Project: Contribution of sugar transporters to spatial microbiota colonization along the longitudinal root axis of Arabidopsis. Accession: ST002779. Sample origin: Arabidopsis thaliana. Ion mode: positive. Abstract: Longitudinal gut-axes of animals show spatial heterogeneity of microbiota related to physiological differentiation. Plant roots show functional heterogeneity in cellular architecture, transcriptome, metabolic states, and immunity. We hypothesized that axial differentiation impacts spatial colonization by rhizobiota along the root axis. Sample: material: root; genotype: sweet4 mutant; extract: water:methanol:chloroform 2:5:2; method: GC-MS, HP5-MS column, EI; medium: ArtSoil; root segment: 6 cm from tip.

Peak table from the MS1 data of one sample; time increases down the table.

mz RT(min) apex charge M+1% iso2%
167.0 17.12 2.2e3 - - -
144.0 17.12 2.0e3 - - -
174.0 17.12 1.8e3 - - -
226.0 17.12 1.5e3 - - -
329.1 17.12 1.3e3 - - -
100.0 17.12 1.0e4 - - -
155.1 17.12 7.3e3 - - -
218.1 17.12 6.4e3 - - -
324.1 17.12 5.8e3 - - -
259.1 17.12 5.6e3 1 26 14
154.0 17.12 5.0e3 - - -
216.0 17.12 4.7e3 - - -
516.2 17.12 4.7e3 1 52 28
114.0 17.12 3.7e3 - - -
426.2 17.12 3.7e3 1 42 20
346.1 17.12 3.6e3 - - -
258.0 17.12 3.3e3 - - -
531.3 17.12 2.7e3 1 43 23
172.0 17.12 2.2e3 - - -
197.0 17.12 2.1e3 - - -
219.0 17.12 2.1e3 - - -
252.0 17.12 2.0e3 - - -
347.1 17.12 1.9e3 - - -
179.0 17.12 1.8e3 - - -
488.3 17.12 3.9e3 1 51 25
188.1 17.12 3.1e3 - - -
172.0 17.19 5.0e3 - - -
395.1 17.19 1.8e3 - - -
334.1 17.19 8.9e3 - - -
335.1 17.19 4.5e3 1 36 -
394.2 17.19 3.7e3 - - -
189.0 17.19 3.5e3 - - -
305.1 17.19 2.7e3 - - -
235.0 17.19 2.2e3 1 28 -
221.0 17.19 2.2e3 - - -
393.1 17.19 2.1e3 - - -
89.0 17.19 2.0e3 - - -
173.0 17.19 1.9e3 - - -
262.1 17.19 1.3e3 - - -
364.1 17.20 2.6e3 - - -
365.1 17.20 1.8e3 - - -
306.1 17.20 1.6e3 - - -
277.1 17.20 1.5e3 - - -
254.0 17.26 1.5e3 - - -
110.0 17.26 1.3e3 - - -
253.0 17.26 4.4e3 - - -
205.0 17.28 1.6e3 - - -
267.0 17.28 2.3e3 - - -
342.0 17.28 1.7e3 - - -
221.1 17.29 1.2e4 1 27 15
281.0 17.29 1.1e4 1 29 20
415.0 17.29 1.5e3 - - -
341.0 17.29 3.6e3 - - -
295.1 17.29 2.9e3 1 34 28
326.9 17.29 1.7e3 - - -
265.0 17.29 1.3e3 - - -
401.0 17.29 1.6e3 1 42 29
144.1 17.31 2.2e3 - - -
174.0 17.31 1.8e3 - - -
284.2 17.32 5.5e3 1 20 5
70.0 17.32 3.4e3 - - -
152.1 17.32 2.3e3 - - -
123.0 17.32 1.8e3 - - -
361.2 17.37 3.6e3 1 32 28
331.1 17.37 1.5e3 - - -
169.0 17.37 1.6e3 - - -
189.0 17.37 1.3e3 - - -
368.1 17.38 1.5e3 - - -
116.0 17.39 3.5e3 - - -
161.0 17.39 2.1e3 - - -
117.0 17.39 8.3e3 - - -
98.0 17.57 3.1e3 - - -
85.0 17.57 2.1e3 - - -
218.0 17.59 2.0e3 - - -
291.1 17.61 1.8e3 - - -
165.1 17.61 2.9e3 1 22 -
319.1 17.62 2.7e3 - - -
205.0 17.62 2.6e3 - - -
342.1 17.62 2.4e3 1 37 18
290.1 17.62 7.3e3 - - -
156.0 17.62 2.0e3 - - -
221.1 17.69 4.2e3 1 26 16
295.1 17.69 1.7e3 - - -
204.1 17.80 4.8e3 - - -
315.1 17.82 1.1e4 1 26 20
217.1 17.82 9.4e3 - - -
357.0 17.82 3.4e3 - - -
218.0 17.82 2.7e3 - - -
299.1 17.83 1.0e4 1 29 18
247.1 17.83 2.8e3 - - -
387.1 17.83 8.1e3 1 31 22
129.0 17.83 4.2e3 - - -
160.0 17.83 2.5e3 - - -
157.0 17.83 2.2e3 - - -
314.1 17.83 1.8e3 - - -
161.0 17.83 1.4e3 - - -
189.0 17.83 1.3e3 - - -
331.0 17.84 1.3e3 - - -
203.0 17.84 1.3e3 - - -
218.1 17.90 3.0e3 - - -
331.1 17.91 2.9e3 - - -
189.0 17.91 1.9e3 - - -
341.0 17.91 1.6e3 - - -
143.0 17.91 1.5e3 - - -
217.1 17.91 1.0e4 - - -
160.1 17.91 7.9e3 - - -
315.1 17.91 7.5e3 1 30 20
204.1 17.91 3.9e3 - - -
161.0 17.91 3.3e3 - - -
101.0 17.91 3.0e3 - - -
116.0 17.91 2.9e3 - - -
158.0 17.91 1.8e3 - - -
230.0 17.91 1.6e3 - - -
82.0 17.91 1.4e3 - - -
228.0 17.91 1.3e3 - - -
247.1 17.91 8.9e3 1 25 18
129.0 17.91 7.5e3 - - -
357.1 17.91 7.3e3 1 30 16
157.0 17.91 4.3e3 - - -
471.2 17.91 2.8e3 1 42 27
283.0 17.91 2.2e3 - - -
89.0 17.91 2.1e3 - - -
186.0 17.91 1.8e3 - - -
205.0 17.91 1.7e3 - - -
219.0 17.91 1.6e3 - - -
231.0 17.91 1.6e3 - - -
314.1 17.92 3.3e3 - - -
210.9 17.92 2.0e3 - - -
203.0 17.92 1.8e3 - - -
83.0 18.01 1.4e3 - - -
245.0 18.01 2.9e3 - - -
285.2 18.01 2.4e3 1 26 -
205.0 18.02 2.8e3 - - -
417.2 18.02 2.7e3 1 29 20
288.0 18.02 1.3e3 - - -
204.0 18.04 2.9e3 - - -
387.1 18.04 4.2e3 1 36 -
247.0 18.04 2.3e3 1 25 -
357.1 18.04 1.9e3 1 21 -
389.0 18.04 1.4e3 1 28 -
299.0 18.05 5.8e3 1 31 15
315.1 18.05 2.2e3 - - -
292.1 18.17 2.5e3 - - -
305.1 18.17 2.0e3 1 35 -
219.0 18.17 2.0e3 1 24 -
204.1 18.18 5.6e3 - - -
342.2 18.18 1.6e3 - - -
375.1 18.18 1.3e3 1 37 -
239.1 18.20 3.5e3 1 27 -
144.0 18.22 1.5e3 - - -
145.0 18.23 1.7e3 - - -
341.0 18.23 6.6e3 1 32 24
295.1 18.23 5.9e3 1 34 22
369.1 18.23 2.5e3 - - -
265.0 18.23 2.0e3 - - -
325.0 18.23 2.0e3 - - -
503.2 18.24 7.5e3 - - -
103.0 18.24 6.1e3 - - -
431.1 18.24 5.1e3 1 32 -
504.2 18.24 4.5e3 - - -
267.0 18.24 3.6e3 - - -
505.1 18.24 2.7e3 1 38 19
415.0 18.24 2.7e3 1 44 27
326.9 18.24 2.6e3 1 28 -
401.0 18.24 2.4e3 - - -
433.1 18.24 1.7e3 1 30 24
279.0 18.24 1.5e3 - - -
205.0 18.24 6.0e3 - - -
307.1 18.24 3.9e3 - - -
191.1 18.24 1.1e4 - - -
259.1 18.24 3.5e3 1 23 -
319.1 18.24 3.5e3 1 36 18
421.2 18.24 3.0e3 1 39 25
262.1 18.24 2.7e3 - - -
217.1 18.25 1.2e4 1 25 15
331.1 18.25 7.1e3 1 31 17
204.1 18.25 4.7e3 - - -
305.1 18.25 2.8e3 - - -
89.0 18.25 1.9e3 - - -
84.0 18.25 1.7e3 - - -
206.1 18.25 1.7e3 - - -
189.0 18.25 1.6e3 - - -
114.0 18.25 1.6e3 - - -
169.0 18.25 1.5e3 - - -
308.1 18.25 1.5e3 - - -
192.0 18.25 2.7e3 - - -
145.0 18.36 2.2e3 - - -
117.0 18.36 4.9e3 - - -
132.0 18.36 3.2e3 - - -
369.3 18.36 3.1e3 1 34 9
307.1 18.41 1.9e3 1 32 21
205.0 18.47 2.1e3 - - -
182.0 18.48 1.5e3 - - -
169.0 18.51 1.4e3 - - -
331.1 18.52 2.0e3 - - -
197.0 18.52 2.4e3 1 23 -
270.0 18.52 1.3e3 - - -
389.1 18.55 3.1e3 1 29 19
315.1 18.55 1.1e4 1 32 20
299.1 18.55 9.8e3 1 30 17
